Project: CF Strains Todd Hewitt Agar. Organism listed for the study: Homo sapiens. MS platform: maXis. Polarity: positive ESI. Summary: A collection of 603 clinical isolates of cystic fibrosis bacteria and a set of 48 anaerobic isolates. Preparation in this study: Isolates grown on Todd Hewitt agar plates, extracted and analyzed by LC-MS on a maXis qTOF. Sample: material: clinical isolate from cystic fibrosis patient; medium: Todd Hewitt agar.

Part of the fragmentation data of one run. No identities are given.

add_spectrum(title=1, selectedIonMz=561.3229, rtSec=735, mz=[67.9489,80.9484,90.9769,135.0080,158.9622,160.9701,162.0479,172.0318,176.0627,180.8961,184.9829,189.0115,190.9020,206.8960,225.0367,226.9523,242.9286,252.8750,255.1593,288.1545,288.9413,294.1788,305.2462,326.8826,415.2390,441.8907,457.2708,458.2873,469.6725,480.5835,521.4399,536.3710,537.9467,559.3831,559.5153,561.3277], int=[0.146,0.155,0.309,0.198,0.178,0.169,0.306,0.163,0.143,0.166,0.163,0.157,0.222,0.143,0.163,0.245,0.163,0.155,0.169,0.169,0.189,0.149,0.149,0.149,0.152,0.155,0.160,0.155,0.187,0.169,0.146,0.178,0.184,0.335,0.918,1.000])

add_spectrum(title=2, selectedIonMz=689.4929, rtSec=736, mz=[158.0199,160.0329,195.1132,196.8720,201.9643,216.9246,226.9489,227.0746,227.1285,229.9233,233.9103,284.9135,286.9067,297.0697,298.9648,316.3157,320.8574,336.8075,347.0223,354.0155,359.2147,359.7914,449.2455,452.9272,497.3960,522.0563,540.4012,549.4877,549.5526,550.9048,560.5491,577.3732,619.4987,620.4143,686.4462,689.4897], int=[0.081,0.067,0.066,0.067,0.075,0.161,0.084,0.089,0.067,0.066,0.076,0.078,0.072,0.086,0.070,0.076,0.069,0.100,0.080,0.069,0.067,0.080,0.097,0.087,0.069,0.083,0.073,0.098,0.080,0.086,0.087,0.197,0.084,0.078,0.078,1.000])

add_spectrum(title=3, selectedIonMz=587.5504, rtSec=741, mz=[130.1628,132.9812,147.0045,148.0307,148.9779,158.9648,163.0556,164.0064,177.0459,177.0645,177.0883,181.9464,184.8917,189.9481,200.9525,213.0089,216.9238,217.9374,218.9218,226.9495,226.9711,252.8633,281.2961,298.0247,308.2939,312.0364,318.9926,412.7772,452.2870,459.3171,460.3510,521.2739,554.3428,584.8922,585.5234,587.5503], int=[0.112,0.093,0.091,0.120,0.114,0.116,0.114,0.103,0.120,0.099,0.122,0.152,0.097,0.112,0.137,0.127,0.184,0.114,0.093,0.192,0.122,0.114,0.122,0.122,0.112,0.162,0.089,0.114,0.093,0.133,0.097,0.141,0.101,0.093,0.099,1.000])

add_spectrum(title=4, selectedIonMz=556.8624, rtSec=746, mz=[87.0427,134.0146,137.0114,158.9706,162.9971,166.0825,174.9544,190.8970,216.9231,217.9274,218.9302,226.9532,260.1666,261.1680,268.9742,271.2646,283.9694,284.9149,298.9793,346.1728,352.8970,354.9716,362.9373,383.4034,422.8743,431.8907,489.1687,536.4968,553.2664,553.3646,554.3433,554.3798,554.4423,554.5202,554.6466,554.9884], int=[0.269,0.245,0.279,0.240,0.236,0.327,0.322,0.284,1.000,0.308,0.264,0.692,0.250,0.236,0.236,0.245,0.322,0.236,0.255,0.289,0.250,0.375,0.236,0.274,0.245,0.240,0.312,0.250,0.240,0.284,0.442,0.351,0.236,0.293,0.264,0.298])

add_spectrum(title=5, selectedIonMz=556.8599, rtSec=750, mz=[77.9980,132.9880,141.0878,145.0826,148.0306,158.9641,176.0632,177.1199,199.1305,216.9225,218.9174,225.2194,226.9521,227.9548,280.9693,285.0123,351.3332,352.8028,352.8962,364.8904,406.7571,417.9589,420.8720,421.2246,423.0339,432.0603,476.7317,490.3083,493.2090,513.4288,516.7766,517.0251,519.4145,553.8372,554.3599,554.4081], int=[0.136,0.179,0.176,0.131,0.128,0.123,0.131,0.147,0.120,1.000,0.171,0.139,0.715,0.147,0.144,0.123,0.149,0.136,0.197,0.128,0.128,0.136,0.136,0.232,0.144,0.136,0.160,0.163,0.136,0.133,0.144,0.147,0.123,0.163,0.128,0.141])

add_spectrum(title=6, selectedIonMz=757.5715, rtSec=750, mz=[90.9792,131.0329,148.9317,158.9667,216.9249,218.9237,222.0847,226.0406,227.9544,254.9602,255.9769,281.0538,294.9747,298.0280,299.0626,311.0258,311.8221,312.0348,350.8117,352.8982,355.0650,359.0258,360.0275,406.9375,415.0340,429.0867,436.7796,482.8625,486.9511,505.1019,529.2969,544.3485,649.8995,673.3947,691.5180,757.5716], int=[0.132,0.141,0.134,0.139,0.171,0.146,0.141,0.125,0.123,0.160,0.134,0.176,0.164,0.111,0.347,0.132,0.123,0.130,0.125,0.141,0.144,0.222,0.137,0.153,0.354,0.380,0.132,0.125,0.181,0.153,0.151,0.123,0.169,0.183,0.139,1.000])

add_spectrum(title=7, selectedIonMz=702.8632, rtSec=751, mz=[135.0011,157.1195,158.9628,159.9654,200.9547,216.9246,226.9509,228.9032,229.1409,261.0743,289.1646,294.9347,298.0246,298.9761,300.7963,310.3347,320.2604,336.7975,336.9274,338.9790,362.9291,364.7946,382.8539,386.9568,430.9094,437.7845,501.9388,519.9751,563.5061,634.9036,645.3627,647.5587,657.3229,669.9205,676.4399,698.9778], int=[0.132,0.103,0.094,0.121,0.094,0.144,1.000,0.103,0.121,0.088,0.094,0.157,0.094,0.098,0.090,0.111,0.128,0.105,0.098,0.102,0.268,0.107,0.094,0.088,0.144,0.115,0.088,0.126,0.098,0.088,0.276,0.111,0.103,0.084,0.090,0.092])

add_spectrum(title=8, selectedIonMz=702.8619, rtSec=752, mz=[86.1002,96.9197,133.0816,158.9650,161.0181,181.0861,187.1496,200.9547,208.8939,212.9821,226.9516,241.0454,274.9961,294.8647,294.9345,312.0565,323.9422,333.9724,362.9286,371.2278,384.0490,412.8567,420.8971,423.2863,460.7463,485.1748,496.9763,517.3085,531.3602,534.8530,575.5934,645.3613,646.3790,699.4432,699.6272,699.9427], int=[0.133,0.088,0.086,0.175,0.116,0.109,0.093,0.084,0.104,0.100,1.000,0.088,0.088,0.089,0.086,0.086,0.104,0.112,0.174,0.098,0.093,0.088,0.098,0.086,0.093,0.084,0.082,0.082,0.102,0.142,0.093,0.093,0.139,0.091,0.111,0.105])

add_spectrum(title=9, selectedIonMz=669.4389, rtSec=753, mz=[90.9794,148.0064,158.9655,162.0544,176.9427,177.1173,188.0213,200.9496,200.9721,206.9081,209.0726,216.9201,221.1803,222.8836,226.9500,243.9467,259.9744,261.0300,265.9541,270.9832,274.8847,283.2698,329.0436,337.9595,355.9350,406.2360,440.9983,463.2086,485.3817,504.9552,530.9996,554.2723,640.4119,667.2236,667.5472,669.4380], int=[0.237,0.123,0.345,0.131,0.134,0.121,0.112,0.114,0.114,0.131,0.123,0.127,0.144,0.151,0.388,0.114,0.116,0.108,0.110,0.155,0.119,0.131,0.144,0.110,0.106,0.112,0.136,0.136,0.119,0.127,0.116,0.127,0.142,0.123,0.110,1.000])

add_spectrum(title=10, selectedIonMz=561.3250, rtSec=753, mz=[90.9746,120.9863,158.9685,161.1421,162.0594,163.0048,163.0479,175.0308,176.0659,184.8889,196.8591,209.0810,216.2209,216.9260,217.9461,218.9185,226.9516,232.8971,290.9156,299.3163,358.9567,418.8534,438.7094,454.3395,462.9006,469.2996,495.1136,514.3346,515.3199,537.3906,537.8931,558.8777,559.3840,559.4431,559.5156,561.3262], int=[0.148,0.084,0.219,0.098,0.096,0.139,0.116,0.082,0.274,0.142,0.087,0.116,0.096,0.087,0.096,0.144,0.311,0.080,0.087,0.089,0.087,0.078,0.096,0.114,0.162,0.112,0.121,0.137,0.189,0.091,0.192,0.091,0.573,0.123,1.000,0.639])

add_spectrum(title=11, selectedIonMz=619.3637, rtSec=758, mz=[90.9764,158.9641,162.0543,175.0175,177.0875,190.9739,205.1047,216.9258,226.9477,243.9247,285.1717,310.3107,324.0752,331.2865,344.8646,348.8557,355.0772,365.2130,370.9643,383.1308,412.9867,414.9889,451.2174,458.2841,482.2071,515.5161,535.0103,552.1071,573.3495,574.3638,615.6200,616.1316,616.5731,616.6400,617.3983,619.3671], int=[0.109,0.104,0.113,0.118,0.151,0.127,0.130,0.261,0.162,0.151,0.155,0.097,0.100,0.107,0.116,0.093,0.137,0.093,0.125,0.093,0.111,0.116,0.113,0.097,0.093,0.107,0.146,0.093,0.153,0.120,0.125,0.120,0.132,0.141,0.097,1.000])

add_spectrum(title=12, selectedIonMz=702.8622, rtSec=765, mz=[162.9994,184.9805,226.9510,228.9545,249.1777,265.0110,268.8174,268.9999,281.1320,287.1569,287.3591,294.9503,295.9412,300.9930,302.7545,310.9130,312.0485,341.2008,362.9201,363.9107,393.1918,398.9520,428.0730,430.9074,434.2993,434.9361,468.9844,488.9218,490.8093,555.3342,563.4948,567.1216,632.5870,661.0236,680.1006,685.4508], int=[0.148,0.103,1.000,0.110,0.127,0.129,0.103,0.108,0.120,0.108,0.112,0.108,0.105,0.114,0.110,0.135,0.168,0.116,0.288,0.112,0.123,0.127,0.103,0.129,0.108,0.133,0.103,0.110,0.110,0.108,0.131,0.144,0.140,0.112,0.114,0.151])

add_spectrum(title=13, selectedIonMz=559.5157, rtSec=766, mz=[86.0907,87.0414,90.9755,158.9606,159.9674,162.9049,162.9988,190.9757,193.1438,200.9541,216.9220,217.9302,218.9179,226.9481,241.0972,254.1373,271.0831,284.8127,288.1538,288.9373,302.2147,310.8768,316.8710,331.1872,354.9735,425.1194,435.1335,472.3163,489.3816,513.3583,513.3944,514.3362,515.3188,519.4478,557.4309,559.5164], int=[0.106,0.120,0.123,0.212,0.126,0.204,0.106,0.123,0.131,0.140,0.243,0.134,0.168,0.478,0.182,0.145,0.109,0.162,0.170,0.274,0.123,0.137,0.106,0.134,0.145,0.184,0.129,0.184,0.148,0.129,0.154,0.165,0.265,0.131,0.156,1.000])

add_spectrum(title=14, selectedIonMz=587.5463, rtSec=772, mz=[90.9743,143.0183,158.9586,160.9650,175.0354,177.0585,216.9211,225.0486,226.9522,258.9072,259.2048,317.9093,357.1649,373.0683,383.0208,423.2778,459.3350,460.3321,515.2980,536.8543,543.3499,548.3985,554.3875,579.4147,585.5991,587.5466], int=[0.265,0.116,0.103,0.162,0.098,0.113,0.162,0.147,0.191,0.075,0.088,0.119,0.080,0.095,0.090,0.121,0.106,0.106,0.072,0.126,0.093,0.067,0.144,0.080,0.075,1.000])

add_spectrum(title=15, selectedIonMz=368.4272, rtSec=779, mz=[107.0886,123.1173,162.0452,176.0668,183.1898,185.8832,188.0769,216.9359,257.0799,308.1837,323.1867,324.3256,325.3289,327.2449,350.1103,368.4295], int=[0.149,0.108,0.128,0.263,0.097,0.101,0.135,0.092,0.081,0.115,0.065,0.268,0.275,0.119,0.099,1.000])

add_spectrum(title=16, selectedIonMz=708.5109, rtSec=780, mz=[96.9180,162.9997,164.1183,200.9491,216.9217,226.9469,268.9482,282.1434,304.1471,322.1593,323.1679,332.1484,352.8102,357.0948,368.8808,390.3044,422.9357,434.3276,439.2057,441.2070,495.2705,496.2750,496.3130,497.2781,551.3303,552.3269,552.4532,571.4692,607.3932,608.3937,609.3995,663.4567,664.4550,665.4634,687.5563,705.5319], int=[0.114,0.112,0.149,0.116,0.127,0.118,0.131,0.135,0.184,0.184,0.139,0.145,0.125,0.137,0.118,0.116,0.118,0.129,0.231,0.135,0.396,0.231,0.145,0.284,0.755,0.422,0.139,0.149,1.000,0.583,0.161,0.996,0.633,0.227,0.127,0.176])

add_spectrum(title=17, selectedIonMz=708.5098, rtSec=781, mz=[164.0076,186.1311,193.1112,211.1640,282.1425,298.0271,311.9335,312.0547,313.1952,322.1699,323.1661,350.1472,416.2767,417.8763,439.2035,462.2772,495.1740,495.2642,495.3436,496.2677,497.2619,497.4548,535.7175,546.2454,551.3286,552.3293,553.3359,607.3912,607.4982,608.3948,608.4736,609.4011,663.4528,664.4531,665.4553,666.4733], int=[0.059,0.055,0.071,0.054,0.061,0.055,0.062,0.055,0.058,0.074,0.069,0.060,0.062,0.064,0.121,0.090,0.065,0.576,0.062,0.241,0.055,0.058,0.055,0.055,0.775,0.384,0.217,1.000,0.058,0.458,0.057,0.120,0.784,0.481,0.132,0.058])

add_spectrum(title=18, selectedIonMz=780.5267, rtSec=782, mz=[87.0416,115.0902,115.1350,116.0862,117.0864,118.0875,145.0798,189.0088,214.1615,216.9257,242.2815,250.1732,270.1093,284.9074,302.2079,312.0334,316.7090,320.8617,352.8988,379.0707,475.0822,481.0063,488.5125,506.9256,537.0112,543.7997,551.3326,552.3192,567.2820,607.3951,607.4451,608.3962,646.5520,663.4528,664.4628,665.4581], int=[0.106,0.125,0.149,0.104,0.133,0.263,0.102,0.116,0.133,0.100,0.100,0.106,0.127,0.098,0.120,0.112,0.104,0.133,0.116,0.108,0.100,0.104,0.102,0.102,0.108,0.100,0.378,0.212,0.102,1.000,0.195,0.292,0.125,0.598,0.363,0.193])

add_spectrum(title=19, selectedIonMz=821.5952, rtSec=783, mz=[156.1496,157.1823,158.1509,158.1934,160.1121,160.1750,163.0360,170.0373,175.0758,200.1637,216.9786,227.0043,239.1896,262.2330,313.2660,345.0414,418.3488,448.1056,555.0983,564.3596,683.5680,685.4799,685.5912,685.7178,685.7819,686.5920,686.6822,687.6005,688.5898,703.6084,751.5281,753.2405,818.8335,819.2986,819.8734,820.0157], int=[0.065,0.083,0.079,0.064,0.058,0.058,0.059,0.050,0.073,0.076,0.070,0.192,0.076,0.058,0.085,0.049,0.070,0.053,0.050,0.055,0.087,0.054,1.000,0.055,0.057,0.537,0.061,0.150,0.062,0.073,0.048,0.049,0.055,0.064,0.051,0.049])

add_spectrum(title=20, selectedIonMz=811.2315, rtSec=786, mz=[97.9051,144.0886,145.0685,146.0296,147.0287,149.0773,150.0741,152.0725,152.0921,153.0865,215.0875,226.9176,237.8625,331.1983,359.1371,374.8284,416.0289,420.8209,438.2187,487.8642,499.0796,580.4328,584.8998,609.4088,676.8320,679.3321,679.3890,685.3151,685.3843,686.3160,686.3911,686.4357,687.3111,707.3480,729.3124,746.3360], int=[0.103,0.099,0.088,0.090,0.080,0.105,0.114,0.093,0.122,0.109,0.084,0.088,0.099,0.099,0.082,0.101,0.080,0.082,0.082,0.091,0.090,0.107,0.082,0.084,0.107,0.091,0.130,1.000,0.114,0.510,0.110,0.097,0.238,0.088,0.088,0.101])

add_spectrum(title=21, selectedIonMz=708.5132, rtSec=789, mz=[200.9536,216.9212,226.9525,439.2029,495.2663,496.2708,497.2763,549.4958,551.3292,552.3318,553.3448,607.3917,608.3938,609.4002,663.4551,664.4594,665.4610,706.4446,708.5117], int=[0.050,0.044,0.050,0.133,0.611,0.219,0.049,0.034,0.936,0.451,0.054,1.000,0.408,0.125,0.913,0.389,0.084,0.032,0.036])

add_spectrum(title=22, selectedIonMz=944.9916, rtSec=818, mz=[115.0392,279.9035,281.9727,294.9537,307.0031,339.0488,505.9242,722.6394,726.0475,728.7550,738.4304,748.2294,755.8069,756.6487,759.2758,763.9279,773.4241,775.8309,780.7556,782.0281,787.7701,788.0770,798.6765,803.1603,815.0914,818.2443,824.8367,826.6190,838.0203,853.0783,864.1983,872.6927,882.1672,885.8376,933.6448,944.9981], int=[0.248,0.457,0.372,0.395,0.349,0.364,0.295,0.364,0.310,0.473,0.605,0.481,0.411,0.574,0.450,0.434,0.442,0.233,0.419,0.543,0.457,0.411,0.442,0.434,0.341,0.318,0.589,0.233,0.426,0.349,0.326,0.287,0.357,0.512,0.419,1.000])
